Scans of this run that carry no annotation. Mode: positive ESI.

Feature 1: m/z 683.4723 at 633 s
655.455 <596>
614.357 <596>
613.334 <680>
611.539 <694>
600.251 <652>
542.890 <610>
540.547 <624>
538.499 <582>
439.219 <680>
323.146 <638>
305.156 <666>
294.948 <777>
281.279 <610>
271.928 <638>
270.972 <624>
270.140 <832>
241.174 <777>
226.955 <999>

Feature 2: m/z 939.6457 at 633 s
938.028 <316>
935.649 <290>
802.467 <516>
762.501 <316>
760.483 <612>
734.461 <999>
704.886 <277>
584.354 <277>
528.297 <297>
506.245 <284>
456.838 <284>
441.240 <348>
347.256 <277>
227.956 <297>
226.949 <297>
203.101 <322>
198.971 <342>
52.038 <284>

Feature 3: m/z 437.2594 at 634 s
435.220 <767>
435.174 <856>
434.220 <731>
434.134 <838>
376.209 <713>
371.159 <803>
367.702 <999>
356.861 <945>
242.851 <749>
231.061 <803>
226.951 <749>
213.190 <892>
203.124 <624>
184.883 <803>
165.025 <785>
107.970 <624>

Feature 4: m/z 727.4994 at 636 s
725.473 <645>
725.404 <569>
724.442 <999>
723.486 <582>
718.167 <645>
686.503 <632>
685.422 <759>
639.200 <658>
595.954 <557>
562.886 <708>
453.891 <607>
453.353 <620>
405.172 <658>
344.906 <658>
239.138 <569>
184.072 <987>
145.960 <582>
127.036 <519>

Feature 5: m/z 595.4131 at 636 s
593.396 <653>
563.861 <586>
541.555 <679>
526.932 <706>
526.296 <999>
525.294 <933>
419.131 <679>
388.864 <746>
375.184 <533>
321.174 <626>
311.317 <693>
256.911 <639>
244.115 <679>
229.111 <599>
184.891 <706>
177.813 <573>
142.059 <706>
98.984 <613>

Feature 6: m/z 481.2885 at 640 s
478.269 <154>
478.239 <154>
465.442 <162>
455.240 <166>
442.527 <150>
442.300 <391>
441.297 <999>
411.250 <273>
378.002 <150>
366.090 <146>
352.895 <150>
346.956 <150>
292.166 <197>
283.167 <150>
277.918 <150>
227.080 <162>
203.115 <150>
133.083 <241>

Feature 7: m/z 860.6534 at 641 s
858.646 <100>
841.903 <92>
793.495 <129>
792.475 <136>
791.484 <194>
493.018 <92>
473.980 <119>
443.304 <215>
442.301 <290>
441.297 <999>
441.059 <96>
440.276 <92>
265.960 <86>
226.951 <148>
200.954 <90>
197.973 <96>
176.999 <90>
133.092 <86>

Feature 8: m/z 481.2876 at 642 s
479.258 <158>
478.281 <127>
478.243 <110>
442.303 <256>
441.296 <999>
439.293 <151>
397.185 <101>
370.964 <89>
339.700 <98>
305.169 <108>
276.093 <91>
274.849 <125>
269.982 <89>
254.766 <93>
227.890 <110>
226.951 <101>
176.930 <96>
167.027 <89>

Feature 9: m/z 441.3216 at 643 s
439.373 <241>
439.239 <954>
438.238 <999>
438.185 <261>
425.308 <236>
399.242 <320>
346.396 <271>
328.673 <236>
316.170 <236>
315.156 <384>
311.725 <256>
299.300 <276>
232.096 <251>
203.867 <325>
188.105 <246>
175.019 <231>
174.080 <231>
173.088 <256>

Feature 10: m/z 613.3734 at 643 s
611.356 <534>
610.609 <488>
610.356 <953>
610.166 <569>
570.252 <500>
543.297 <430>
478.883 <558>
467.557 <453>
447.901 <488>
416.341 <523>
341.224 <453>
310.300 <430>
239.927 <546>
227.977 <651>
197.979 <441>
188.075 <441>
135.000 <999>
97.069 <407>

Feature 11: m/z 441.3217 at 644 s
439.234 <999>
438.243 <471>
402.278 <380>
383.090 <438>
358.242 <388>
336.171 <388>
331.176 <454>
324.101 <396>
315.155 <801>
304.985 <586>
291.147 <405>
277.888 <380>
268.800 <380>
259.091 <471>
226.952 <595>
175.017 <405>
168.891 <446>
102.068 <454>

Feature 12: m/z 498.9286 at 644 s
497.385 <85>
497.344 <92>
496.266 <76>
463.264 <71>
455.312 <128>
362.925 <267>
361.238 <78>
331.080 <90>
302.174 <69>
232.105 <102>
226.951 <999>
223.092 <82>
175.020 <99>
169.049 <90>
165.168 <95>
126.054 <83>
86.010 <97>
71.945 <71>

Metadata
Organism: Pseudomonas
Mass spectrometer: maXis
Study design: Pseudomonas isolates from human cystic fibrosis lungs were cultured and extracted with ethyl acetate or methanol for metabolomics. Controls are solvent or medium blanks. The design compares extraction solvents across isolates.
Preparation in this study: Bacterial cultures extracted with ethyl acetate or methanol; LC-MS on a maXis qTOF.
Extract: ethyl acetate
Dataset: Pseudomonas Isolates HumanLung CF
